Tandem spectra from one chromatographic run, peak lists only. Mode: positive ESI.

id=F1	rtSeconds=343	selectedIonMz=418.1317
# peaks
74.958, 3
129.055, 3
172.982, 4
175.873, 4
187.002, 3
221.102, 5
245.073, 4
270.125, 4
289.935, 4
292.991, 4
300.083, 4
300.117, 3
301.165, 4
317.348, 5
326.967, 5
337.244, 5
373.121, 100
374.126, 37
375.131, 8
401.014, 5
401.115, 77
402.119, 24

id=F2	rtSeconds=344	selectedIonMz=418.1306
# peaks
245.078, 4
372.108, 3
373.120, 100
373.185, 4
374.124, 47
375.127, 9
400.051, 3
401.115, 61
402.115, 18
403.112, 8

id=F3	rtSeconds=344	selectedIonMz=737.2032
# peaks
104.995, 21
119.059, 10
128.957, 15
199.211, 10
320.085, 10
323.166, 12
329.907, 10
338.969, 14
340.938, 11
344.992, 12
413.846, 10
424.001, 11
426.991, 13
440.123, 100
440.200, 10
441.127, 67
442.119, 25
525.823, 10
548.758, 10
594.345, 10
630.212, 10
644.025, 15

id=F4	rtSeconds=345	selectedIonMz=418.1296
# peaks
104.994, 5
133.085, 5
149.100, 4
213.080, 4
225.822, 4
250.091, 4
256.977, 9
292.991, 4
300.088, 6
312.882, 5
335.129, 4
373.119, 100
373.201, 5
374.126, 28
375.126, 5
375.165, 5
392.199, 4
400.242, 4
401.115, 70
401.179, 4
402.121, 27
403.118, 5

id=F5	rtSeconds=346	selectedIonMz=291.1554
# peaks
59.954, 30
78.965, 30
98.092, 29
98.972, 35
135.074, 29
146.087, 31
159.081, 26
195.082, 25
197.101, 25
235.093, 48
236.103, 27
247.102, 58
248.109, 100
249.109, 29
261.138, 63
263.151, 29
271.187, 44
272.208, 25
273.102, 37
274.140, 27
275.149, 27
289.191, 27

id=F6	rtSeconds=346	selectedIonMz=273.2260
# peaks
84.027, 11
104.106, 11
111.113, 9
113.942, 9
119.059, 9
131.012, 11
131.060, 12
132.045, 11
132.070, 100
133.069, 10
142.953, 10
145.080, 38
146.087, 11
159.092, 16
175.125, 11
187.151, 11
192.999, 11
219.199, 11
249.780, 12
257.197, 11
267.979, 10
271.113, 10

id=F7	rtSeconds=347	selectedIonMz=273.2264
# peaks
107.085, 23
131.060, 45
132.067, 100
133.074, 53
134.089, 20
135.115, 23
142.113, 20
145.074, 88
146.080, 74
147.086, 19
149.966, 21
156.892, 22
163.120, 23
173.965, 19
175.125, 21
178.816, 26
181.838, 20
190.781, 19
191.992, 20
196.136, 23
211.062, 23
237.094, 21

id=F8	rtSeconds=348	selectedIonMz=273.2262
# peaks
47.990, 15
91.948, 16
112.923, 14
131.060, 37
131.094, 15
132.070, 100
133.069, 26
133.092, 15
145.079, 78
146.080, 32
158.085, 15
159.093, 16
160.091, 16
172.120, 15
173.111, 21
187.124, 15
200.018, 16
208.906, 19
209.982, 21
210.972, 16
237.774, 15
271.225, 15

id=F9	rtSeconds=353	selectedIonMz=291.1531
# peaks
98.970, 32
135.000, 35
149.083, 26
169.073, 30
173.961, 28
176.962, 39
222.102, 27
229.173, 35
231.236, 39
233.193, 62
235.097, 82
237.112, 30
247.009, 27
247.101, 35
248.105, 100
249.098, 61
250.154, 34
258.098, 27
262.129, 33
264.123, 31
271.113, 44
275.141, 27

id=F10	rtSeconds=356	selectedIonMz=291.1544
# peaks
161.142, 17
170.906, 19
196.086, 17
199.950, 16
221.096, 16
232.081, 15
233.194, 22
234.097, 37
235.105, 17
244.086, 24
245.072, 17
246.104, 19
247.101, 17
248.105, 100
249.108, 33
250.110, 15
250.214, 16
250.752, 15
262.139, 15
274.141, 15
275.133, 17
289.139, 32

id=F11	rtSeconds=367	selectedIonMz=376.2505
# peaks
100.947, 34
125.078, 31
164.147, 36
198.928, 34
208.144, 67
209.127, 100
210.131, 57
216.976, 30
218.132, 30
252.136, 34
272.904, 28
275.181, 92
292.202, 85
293.184, 90
295.193, 38
296.870, 30
302.189, 89
303.190, 55
313.224, 32
313.692, 34
351.148, 36
358.249, 33

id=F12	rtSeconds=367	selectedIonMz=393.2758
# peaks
209.132, 5
292.202, 8
293.187, 6
302.189, 13
376.260, 100
377.264, 25
378.263, 5

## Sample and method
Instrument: impact
Study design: Marine sea surface water and sea spray aerosol samples were collected over a period of weeks in a mesocosm-type study (CAICE). Surface water was extracted on C18 or carbon (CARB) solid-phase filters and compared with aerosol samples by LC-MS.
Method: injection 20 uL
Material: sea surface water
Extract: C18 solid-phase filter
Title: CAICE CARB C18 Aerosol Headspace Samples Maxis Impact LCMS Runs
